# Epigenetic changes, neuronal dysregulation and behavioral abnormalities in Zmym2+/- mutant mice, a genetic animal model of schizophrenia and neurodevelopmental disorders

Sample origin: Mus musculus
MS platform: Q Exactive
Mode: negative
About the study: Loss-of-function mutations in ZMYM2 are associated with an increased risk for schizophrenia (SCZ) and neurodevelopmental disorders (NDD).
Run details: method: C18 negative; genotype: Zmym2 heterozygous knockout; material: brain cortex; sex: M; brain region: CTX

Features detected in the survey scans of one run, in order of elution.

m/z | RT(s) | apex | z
133.999 | 1116 | 1.8e6 | -
150.991 | 1116 | 9.5e5 | -
110.008 | 1116 | 8.9e5 | 1
135.895 | 1116 | 7.8e5 | -
149.989 | 1116 | 6.7e5 | -
121.029 | 1116 | 5.7e5 | -
107.036 | 1116 | 6.8e5 | -
150.002 | 1116 | 4.0e5 | -
123.056 | 1116 | 3.3e5 | -
145.052 | 1116 | 3.0e5 | -
136.892 | 1118 | 2.2e6 | -
83.025 | 1118 | 8.9e5 | 1
107.036 | 1118 | 8.3e5 | -
149.988 | 1118 | 8.1e5 | -
130.041 | 1118 | 5.1e5 | -
133.999 | 1119 | 1.9e6 | -
110.008 | 1119 | 8.1e5 | -
135.895 | 1119 | 7.2e5 | -
131.036 | 1120 | 1.4e6 | -
157.052 | 1120 | 3.9e5 | -
145.052 | 1121 | 1.1e6 | -
146.011 | 1121 | 1.0e6 | -
133.052 | 1121 | 6.3e5 | -
135.895 | 1121 | 6.1e5 | -
120.057 | 1121 | 4.7e5 | -
172.063 | 1121 | 4.5e5 | -
90.009 | 1121 | 3.8e5 | -
92.025 | 1121 | 3.8e5 | -
132.057 | 1121 | 3.4e5 | -
118.041 | 1121 | 3.2e5 | -
147.068 | 1121 | 3.1e5 | -
91.030 | 1121 | 3.0e5 | -
186.078 | 1121 | 2.6e5 | -
159.067 | 1121 | 2.6e5 | -
149.999 | 1121 | 5.8e5 | -
146.011 | 1122 | 9.4e5 | -
131.036 | 1123 | 1.9e6 | -
107.036 | 1123 | 1.7e6 | 1
145.052 | 1123 | 1.0e6 | -
130.041 | 1123 | 5.9e5 | -
135.895 | 1123 | 5.6e5 | -
172.063 | 1123 | 4.9e5 | -
157.052 | 1123 | 4.5e5 | -
116.025 | 1123 | 3.5e5 | -
120.057 | 1123 | 3.3e5 | -
118.041 | 1123 | 3.1e5 | -
92.025 | 1123 | 3.0e5 | -
149.976 | 1123 | 2.9e5 | -
132.057 | 1123 | 2.5e5 | -
110.008 | 1123 | 6.0e5 | -
136.891 | 1124 | 1.2e6 | -
131.036 | 1126 | 2.3e6 | 1
107.036 | 1126 | 1.7e6 | 1
145.052 | 1126 | 1.0e6 | -
130.041 | 1126 | 7.2e5 | -
116.025 | 1126 | 6.0e5 | -
172.063 | 1126 | 5.2e5 | -
157.052 | 1126 | 5.1e5 | -
120.057 | 1126 | 4.8e5 | 1
92.025 | 1126 | 4.5e5 | -
133.052 | 1126 | 4.0e5 | -
118.041 | 1126 | 3.5e5 | -
91.030 | 1126 | 3.4e5 | -
213.089 | 1126 | 2.8e5 | -
132.057 | 1126 | 2.7e5 | -
141.020 | 1126 | 2.6e5 | -
135.895 | 1126 | 4.8e5 | -
149.977 | 1127 | 2.6e5 | -
136.892 | 1127 | 1.6e6 | -
107.044 | 1127 | 4.5e5 | -
150.013 | 1127 | 2.7e5 | -
110.008 | 1128 | 8.9e5 | -
121.029 | 1128 | 6.3e5 | -
136.891 | 1129 | 2.1e6 | -
133.999 | 1129 | 1.9e6 | -
149.988 | 1129 | 7.0e5 | -
130.041 | 1129 | 4.6e5 | -
157.052 | 1129 | 3.1e5 | -
149.975 | 1129 | 3.1e5 | -
107.036 | 1130 | 9.1e5 | -
133.999 | 1131 | 2.0e6 | -
146.011 | 1131 | 1.1e6 | -
110.008 | 1131 | 9.2e5 | -
139.015 | 1131 | 4.8e5 | -
152.018 | 1131 | 3.0e5 | -
131.036 | 1131 | 1.3e6 | -
145.052 | 1131 | 7.0e5 | -
90.010 | 1131 | 4.5e5 | -
172.063 | 1131 | 3.2e5 | -
116.025 | 1131 | 2.6e5 | -
150.991 | 1131 | 1.1e6 | -
146.011 | 1131 | 1.1e6 | -
121.029 | 1131 | 7.6e5 | 1
135.895 | 1131 | 6.4e5 | -
89.024 | 1131 | 6.4e5 | 1
141.017 | 1131 | 5.2e5 | -
107.036 | 1132 | 1.0e6 | -
107.044 | 1132 | 5.0e5 | -
149.976 | 1133 | 2.7e5 | -
133.999 | 1133 | 1.9e6 | -
